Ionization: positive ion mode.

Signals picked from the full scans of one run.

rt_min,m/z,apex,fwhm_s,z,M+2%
10.60,243.217,7.8e1,4,-,-
10.60,1406.671,6.9e1,4,1,53
10.60,353.267,1.5e3,5,-,-
10.60,730.294,4.8e2,5,1,20
10.60,705.336,3.5e2,4,2,-
10.60,261.227,3.2e2,5,1,-
10.60,367.152,1.6e2,6,2,-
10.60,722.439,1.6e2,4,1,-
10.60,659.372,1.5e2,5,1,-
10.60,368.150,9.3e1,6,2,-
10.60,1042.528,9.1e1,4,2,-
10.60,243.214,7.6e1,5,-,-
10.61,366.151,6.4e1,6,2,-
10.69,476.280,9.3e2,4,1,6
10.72,452.241,7.0e1,3,-,-
10.73,518.322,2.7e3,3,1,6
10.73,492.278,1.1e2,4,-,-
10.82,520.274,1.5e2,5,1,-
10.98,277.219,5.3e2,4,-,-
10.98,278.226,1.2e2,5,-,-
10.98,577.285,1.2e2,6,1,8
11.13,505.263,6.5e1,6,-,-
11.15,333.247,2.3e2,6,1,-
11.20,291.199,1.1e2,4,-,-
11.22,478.296,6.5e2,4,1,6
11.27,520.340,2.0e3,4,1,-
11.28,452.249,7.7e1,3,-,-
11.31,579.292,1.5e2,5,-,-
11.35,158.967,7.6e1,17,-,-
11.36,353.274,3.0e2,4,1,-
11.36,532.354,6.9e1,4,-,-
11.36,261.224,6.6e1,5,1,-
11.37,497.319,1.1e2,4,1,-
11.37,537.311,9.5e1,3,-,-
11.37,522.287,1.6e2,5,1,-
11.40,482.328,6.5e1,3,-,-
11.47,487.249,4.5e2,5,1,-
11.47,333.247,2.7e2,5,1,-
11.47,469.238,2.7e2,5,1,-
11.47,527.244,8.2e1,4,-,-
11.48,982.551,2.0e2,4,1,-
11.48,505.263,9.4e1,5,-,-
11.48,478.289,2.5e3,4,1,-
11.48,460.290,8.8e1,3,-,-
11.48,955.589,8.6e1,5,-,-
11.49,507.273,6.9e1,5,-,-
11.50,335.263,2.4e2,6,1,-
11.51,997.632,7.5e1,3,-,-
11.53,542.331,1.3e2,5,-,-
11.53,520.327,4.7e3,2,-,-
11.53,521.343,1.9e3,4,1,5
11.53,1039.679,2.0e2,3,1,20
11.53,548.300,9.5e1,3,2,-
11.53,547.297,9.0e1,4,-,-
11.53,287.633,7.8e1,4,-,-
11.54,452.245,1.6e2,4,1,-
11.54,412.212,1.0e2,5,1,-
11.57,635.213,6.5e1,6,1,51
11.59,579.288,2.4e2,7,1,15
11.60,515.324,8.1e1,5,1,-
11.60,569.249,6.5e1,6,-,-
11.61,353.269,1.0e3,4,1,-
11.61,537.309,3.7e2,4,1,-
11.61,532.352,3.2e2,4,1,-
11.61,261.225,2.3e2,4,-,-
11.61,546.368,1.8e2,4,1,-
11.61,1051.626,1.7e2,3,1,30
11.61,543.280,1.5e2,3,2,-
11.61,497.315,1.4e2,4,-,-
11.61,533.353,1.2e2,5,-,-
11.61,568.239,1.0e2,5,-,-
11.61,542.281,8.7e1,3,2,-
11.62,560.386,2.1e2,5,1,-
11.62,800.444,6.9e1,3,2,-
11.62,569.239,6.6e1,5,-,-
11.63,571.243,6.5e1,5,-,-
11.67,158.967,6.9e1,46,-,-
11.69,337.279,9.8e1,5,1,-
11.78,522.288,2.9e2,6,1,-
11.78,279.238,1.5e2,4,1,-
11.81,454.299,8.7e1,3,1,-
11.87,496.344,3.2e2,3,1,7
11.89,489.266,1.7e2,6,1,-
11.89,507.278,1.1e2,6,-,-
11.90,471.254,8.6e1,6,1,-
11.91,335.263,1.5e2,6,1,-
11.98,572.442,9.1e1,5,-,-
12.02,528.416,1.3e2,4,1,-
12.02,467.362,6.7e1,3,-,-
12.03,484.390,2.1e2,4,1,6
12.03,291.257,9.2e1,4,1,-
12.03,489.342,8.1e1,4,1,-
12.04,423.341,1.0e2,3,-,-
12.05,440.363,2.5e2,4,1,-
12.05,396.333,1.9e2,5,1,-
12.05,445.319,1.5e2,5,-,-
12.05,454.372,9.5e1,5,-,-
12.06,379.310,1.9e2,4,-,-
12.06,445.314,1.4e2,6,-,-
12.07,335.281,3.0e2,4,-,-
12.07,401.292,2.9e2,4,1,-
12.07,357.266,2.3e2,5,-,-
12.07,380.335,1.6e2,5,-,-
12.07,410.350,1.4e2,5,-,-
12.07,424.363,1.2e2,5,1,-
12.07,366.328,1.1e2,6,1,7
12.08,366.322,1.1e2,4,-,-
12.13,454.297,5.4e2,5,1,-
12.16,579.299,2.2e2,6,1,-
12.16,277.183,1.0e2,3,-,-
12.18,597.312,7.9e1,4,-,-
12.18,580.297,6.5e1,6,-,-
12.19,496.338,2.0e3,4,1,-
12.19,498.357,1.4e2,4,-,-
12.25,522.360,3.4e2,4,1,-
12.49,480.310,1.2e2,4,-,-
12.54,522.357,1.1e3,4,1,7
12.92,337.280,1.5e2,7,1,-
13.28,139.992,7.6e1,40,-,-
13.37,353.273,8.8e1,4,-,-
13.48,337.278,6.9e1,24,-,-
13.50,473.276,7.7e1,8,-,-
13.54,447.253,1.0e2,10,1,-
13.54,539.197,7.0e1,11,-,-
13.56,311.261,3.7e2,9,1,-
13.56,465.266,1.3e2,8,1,11
13.80,524.372,7.6e1,4,1,-
14.16,279.236,2.9e2,5,1,-
14.16,335.158,1.7e2,4,-,-
14.16,337.152,6.8e1,5,-,-
14.21,184.991,7.5e1,51,-,-
14.22,531.410,1.9e2,6,1,13
14.22,711.474,1.1e2,6,1,-
14.22,733.455,9.5e1,4,1,-
14.22,549.417,9.1e1,4,1,-
14.22,497.316,6.8e1,5,-,-
14.47,447.253,8.2e2,15,-,-
14.48,311.264,2.6e2,14,1,-
14.48,270.101,1.7e2,16,2,-
14.48,541.194,8.5e1,8,1,-
14.48,271.099,8.3e1,14,2,-
14.49,465.264,8.7e2,14,1,7
14.49,483.280,8.9e1,15,1,-
14.49,448.260,2.0e2,14,-,-
14.50,539.197,2.1e2,18,1,-
14.50,505.259,2.1e2,16,-,-
14.50,965.545,1.3e2,10,1,18
14.64,256.267,1.4e2,4,-,-
14.68,637.308,1.2e2,4,-,-
14.85,313.279,2.1e2,21,-,-
14.87,282.283,1.1e2,4,-,-
14.89,541.213,7.0e1,6,-,-
14.98,141.986,8.4e1,8,-,-
14.98,507.278,8.0e1,10,-,-
15.00,337.174,8.3e1,4,-,-
15.05,141.990,7.3e1,3,-,-
15.11,112.521,9.6e1,47,-,-
15.15,111.017,8.3e2,62,-,-
15.15,243.891,8.0e1,30,-,-
15.15,184.991,1.3e2,68,-,-
15.17,110.020,7.5e1,54,-,-
15.18,141.989,1.0e2,8,-,-
15.19,243.891,8.4e1,36,-,-
15.20,139.992,2.0e2,57,-,-
15.21,113.019,9.2e1,49,-,-
15.23,143.965,1.1e2,41,-,-
15.23,141.985,9.7e1,5,-,-
15.26,100.510,2.2e2,48,-,-
15.26,141.962,7.4e1,4,-,-
15.28,111.524,1.5e2,52,-,-
15.29,182.972,8.7e1,31,-,-
15.30,112.018,4.5e2,55,-,-
15.31,593.275,9.7e1,4,-,-
15.32,140.999,7.9e1,47,-,-
15.44,141.963,7.8e1,10,-,-
15.53,182.974,9.3e1,11,1,-
15.58,552.560,6.5e1,11,-,-
15.67,384.354,1.1e2,5,-,-
15.68,338.347,3.4e2,5,1,-
15.68,406.335,2.0e2,8,1,-
15.73,932.634,7.9e1,8,1,-
15.74,937.594,1.2e2,13,1,-
15.77,594.602,7.0e1,8,-,-
15.80,395.226,1.4e2,4,1,-
15.80,406.336,9.5e1,6,-,-
15.80,397.215,9.5e1,4,-,-
15.81,395.230,1.3e2,6,-,-
15.83,141.964,7.6e1,5,-,-
15.83,552.553,7.0e1,34,-,-
15.85,184.993,7.3e1,5,-,-
15.90,564.555,6.7e1,33,-,-
15.91,141.962,6.6e1,5,-,-
15.97,580.585,7.7e1,48,-,-
15.97,284.299,2.6e2,4,1,-
15.97,592.588,7.4e1,35,-,-
15.97,578.572,6.7e1,13,-,-
16.03,311.320,2.8e2,4,1,-
16.03,758.576,1.5e2,33,1,-
16.04,310.311,9.5e2,5,-,-
16.04,608.615,6.8e1,24,-,-
